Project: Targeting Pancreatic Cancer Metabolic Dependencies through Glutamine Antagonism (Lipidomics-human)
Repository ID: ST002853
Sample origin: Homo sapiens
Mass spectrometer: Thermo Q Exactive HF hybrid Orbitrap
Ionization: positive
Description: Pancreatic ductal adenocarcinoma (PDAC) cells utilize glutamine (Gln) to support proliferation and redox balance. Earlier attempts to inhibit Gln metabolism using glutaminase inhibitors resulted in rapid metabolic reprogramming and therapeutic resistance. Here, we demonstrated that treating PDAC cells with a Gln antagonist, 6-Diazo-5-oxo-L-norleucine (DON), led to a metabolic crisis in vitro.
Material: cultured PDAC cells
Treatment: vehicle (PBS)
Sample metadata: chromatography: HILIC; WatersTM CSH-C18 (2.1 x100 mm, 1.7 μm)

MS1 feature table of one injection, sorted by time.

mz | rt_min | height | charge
77.785 | 11.93 | 4.0e4 | -
140.997 | 11.93 | 3.6e4 | -
111.039 | 11.93 | 2.3e4 | -
363.187 | 11.96 | 2.0e4 | -
187.070 | 11.98 | 9.3e4 | -
180.062 | 11.98 | 8.7e4 | -
111.069 | 11.98 | 3.4e4 | -
195.003 | 11.98 | 2.1e4 | -
367.164 | 11.98 | 2.0e4 | -
87.053 | 11.98 | 2.0e4 | -
178.059 | 12.00 | 1.5e5 | -
157.074 | 12.00 | 1.3e5 | -
238.045 | 12.00 | 1.0e5 | -
117.076 | 12.00 | 9.7e4 | -
196.039 | 12.00 | 8.6e4 | -
100.056 | 12.00 | 8.2e4 | -
198.053 | 12.00 | 6.9e4 | -
173.021 | 12.00 | 4.3e4 | -
295.036 | 12.00 | 3.3e4 | -
155.013 | 12.00 | 2.7e4 | -
217.107 | 12.00 | 2.2e4 | -
254.029 | 12.00 | 1.9e4 | -
121.524 | 12.02 | 6.7e4 | -
121.502 | 12.02 | 5.0e4 | -
77.740 | 12.02 | 4.2e4 | -
123.016 | 12.02 | 3.2e4 | -
88.060 | 12.02 | 2.5e4 | -
120.095 | 12.02 | 2.4e4 | -
240.142 | 12.02 | 1.9e4 | -
198.063 | 12.04 | 2.9e4 | -
130.061 | 12.04 | 2.4e4 | -
89.060 | 12.04 | 2.1e4 | -
339.344 | 12.04 | 1.9e4 | -
110.092 | 12.06 | 7.3e4 | -
167.092 | 12.06 | 4.3e4 | -
185.140 | 12.06 | 2.2e4 | -
89.068 | 12.09 | 1.8e5 | -
84.045 | 12.09 | 1.7e5 | -
158.081 | 12.09 | 5.9e4 | -
117.082 | 12.09 | 5.7e4 | -
497.147 | 12.09 | 3.6e4 | -
82.053 | 12.09 | 3.4e4 | -
165.126 | 12.11 | 1.6e5 | -
609.091 | 12.11 | 8.1e4 | 1
77.750 | 12.11 | 5.9e4 | -
97.029 | 12.11 | 5.6e4 | -
118.102 | 12.11 | 4.8e4 | -
422.035 | 12.11 | 4.1e4 | -
630.070 | 12.11 | 4.1e4 | -
77.784 | 12.11 | 3.8e4 | -
126.066 | 12.11 | 2.2e4 | -
82.014 | 12.13 | 1.7e5 | -
325.042 | 12.13 | 1.0e5 | -
102.072 | 12.13 | 7.2e4 | -
405.008 | 12.13 | 7.1e4 | -
77.772 | 12.13 | 5.4e4 | -
166.097 | 12.13 | 4.6e4 | -
165.982 | 12.13 | 4.4e4 | -
86.065 | 12.13 | 3.1e4 | -
489.114 | 12.13 | 1.9e4 | -
81.045 | 12.15 | 7.1e4 | -
96.045 | 12.15 | 5.6e4 | -
156.113 | 12.17 | 1.7e5 | -
156.042 | 12.17 | 1.6e5 | 1
111.056 | 12.17 | 1.4e5 | -
165.051 | 12.17 | 1.2e5 | -
120.102 | 12.17 | 5.6e4 | -
168.066 | 12.17 | 5.5e4 | -
110.093 | 12.17 | 5.4e4 | -
110.051 | 12.17 | 5.3e4 | -
308.190 | 12.17 | 4.4e4 | -
118.057 | 12.17 | 3.4e4 | -
118.103 | 12.17 | 3.4e4 | -
126.055 | 12.17 | 3.2e4 | -
113.071 | 12.17 | 2.4e4 | -
203.172 | 12.17 | 2.2e4 | -
198.085 | 12.17 | 2.1e4 | -
95.086 | 12.17 | 1.9e4 | -
176.103 | 12.19 | 1.8e5 | -
315.058 | 12.19 | 5.1e4 | -
121.481 | 12.19 | 5.0e4 | -
646.034 | 12.19 | 4.1e4 | -
121.483 | 12.19 | 3.6e4 | -
216.014 | 12.19 | 3.6e4 | -
625.114 | 12.19 | 2.2e4 | -
121.527 | 12.22 | 5.0e4 | -
77.774 | 12.22 | 4.3e4 | -
121.505 | 12.22 | 3.3e4 | -
97.974 | 12.22 | 2.7e4 | -
77.740 | 12.22 | 2.7e4 | -
83.015 | 12.22 | 2.5e4 | -
121.460 | 12.22 | 2.3e4 | -
121.549 | 12.22 | 1.9e4 | -
156.041 | 12.24 | 1.2e5 | -
156.112 | 12.24 | 1.1e5 | -
324.058 | 12.24 | 9.4e4 | -
165.126 | 12.24 | 9.1e4 | -
428.036 | 12.24 | 4.5e4 | -
77.753 | 12.24 | 3.5e4 | -
615.153 | 12.24 | 3.4e4 | -
336.139 | 12.24 | 2.7e4 | -
360.149 | 12.24 | 2.0e4 | -
292.102 | 12.24 | 1.9e4 | -
260.053 | 12.26 | 5.8e4 | -
121.459 | 12.26 | 2.2e4 | -
358.121 | 12.28 | 3.1e4 | -
274.091 | 12.28 | 2.0e4 | -
158.154 | 12.30 | 1.9e5 | -
212.150 | 12.30 | 4.8e4 | -
250.093 | 12.30 | 2.6e4 | -
246.156 | 12.30 | 2.2e4 | -
156.112 | 12.33 | 1.0e5 | -
130.134 | 12.33 | 4.7e4 | -
121.503 | 12.33 | 2.8e4 | -
84.012 | 12.33 | 2.5e4 | -
293.084 | 12.33 | 2.0e4 | -
156.042 | 12.37 | 8.7e4 | -
165.050 | 12.37 | 6.8e4 | -
77.772 | 12.37 | 2.9e4 | -
98.985 | 12.39 | 1.5e5 | -
400.147 | 12.39 | 3.9e4 | -
123.016 | 12.39 | 3.2e4 | -
121.502 | 12.39 | 2.4e4 | -
118.067 | 12.41 | 4.2e4 | -
218.150 | 12.41 | 2.2e4 | -
231.097 | 12.48 | 7.5e4 | -
108.056 | 12.48 | 6.9e4 | -
116.064 | 12.48 | 4.7e4 | -
146.027 | 12.48 | 4.5e4 | -
162.128 | 12.48 | 2.4e4 | -
166.086 | 12.48 | 1.9e4 | -
127.123 | 12.48 | 1.9e4 | -
192.033 | 12.50 | 1.2e5 | -
110.051 | 12.50 | 2.0e4 | -
869.608 | 12.53 | 4.2e4 | -
117.076 | 12.55 | 2.2e4 | -
181.031 | 12.58 | 3.7e4 | -
761.782 | 12.58 | 2.7e4 | -
870.895 | 12.58 | 2.6e4 | -
121.526 | 12.60 | 2.7e4 | -
121.481 | 12.62 | 2.7e4 | -
122.007 | 12.65 | 4.8e4 | 1
761.283 | 12.65 | 3.8e4 | -
139.048 | 12.65 | 2.5e4 | -
77.751 | 12.65 | 2.2e4 | -
123.066 | 12.67 | 2.9e4 | -
98.010 | 12.67 | 2.8e4 | -
870.037 | 12.69 | 1.0e5 | 1
123.016 | 12.69 | 3.0e4 | -
138.989 | 12.69 | 2.9e4 | -
204.901 | 12.69 | 2.3e4 | -
220.919 | 12.69 | 2.0e4 | -
97.975 | 12.72 | 2.9e4 | -
869.466 | 12.72 | 2.1e4 | -
162.929 | 12.74 | 4.8e4 | -
116.119 | 12.74 | 4.3e4 | -
870.750 | 12.74 | 3.2e4 | -
170.926 | 12.74 | 3.2e4 | -
121.527 | 12.74 | 3.0e4 | -
870.323 | 12.76 | 8.9e4 | -
761.532 | 12.76 | 4.4e4 | -
761.658 | 12.76 | 4.3e4 | -
304.937 | 12.76 | 3.7e4 | -
761.785 | 12.76 | 2.8e4 | -
77.775 | 12.76 | 2.7e4 | -
154.948 | 12.76 | 2.4e4 | -
136.950 | 12.76 | 2.1e4 | -
761.032 | 12.76 | 2.0e4 | -
130.933 | 12.81 | 1.5e5 | -
202.922 | 12.81 | 2.0e4 | -
137.984 | 12.83 | 9.7e4 | -
869.752 | 12.83 | 7.5e4 | -
138.988 | 12.83 | 3.1e4 | -
324.059 | 12.83 | 3.0e4 | -
199.006 | 12.83 | 2.0e4 | -
765.288 | 12.83 | 1.9e4 | -
158.129 | 12.85 | 1.2e5 | 1
869.894 | 12.85 | 1.0e5 | -
195.975 | 12.85 | 5.9e4 | -
870.465 | 12.88 | 6.8e4 | -
761.408 | 12.88 | 3.7e4 | -
357.055 | 12.90 | 2.2e4 | -
121.484 | 12.90 | 2.2e4 | -
139.049 | 12.90 | 1.9e4 | -
100.025 | 12.92 | 7.3e4 | -
243.026 | 12.95 | 3.5e4 | -
761.908 | 12.95 | 2.1e4 | -
283.019 | 12.95 | 2.1e4 | -
874.895 | 12.95 | 2.0e4 | -
247.960 | 12.95 | 1.9e4 | -
340.010 | 12.95 | 1.9e4 | -
870.180 | 12.97 | 1.1e5 | -
166.065 | 12.97 | 9.2e4 | -
124.044 | 12.97 | 7.0e4 | -
109.029 | 12.97 | 5.4e4 | -
141.139 | 12.97 | 3.0e4 | -
756.280 | 12.97 | 2.1e4 | -
870.608 | 12.99 | 4.6e4 | -
77.774 | 12.99 | 2.4e4 | -
874.038 | 12.99 | 1.9e4 | 1
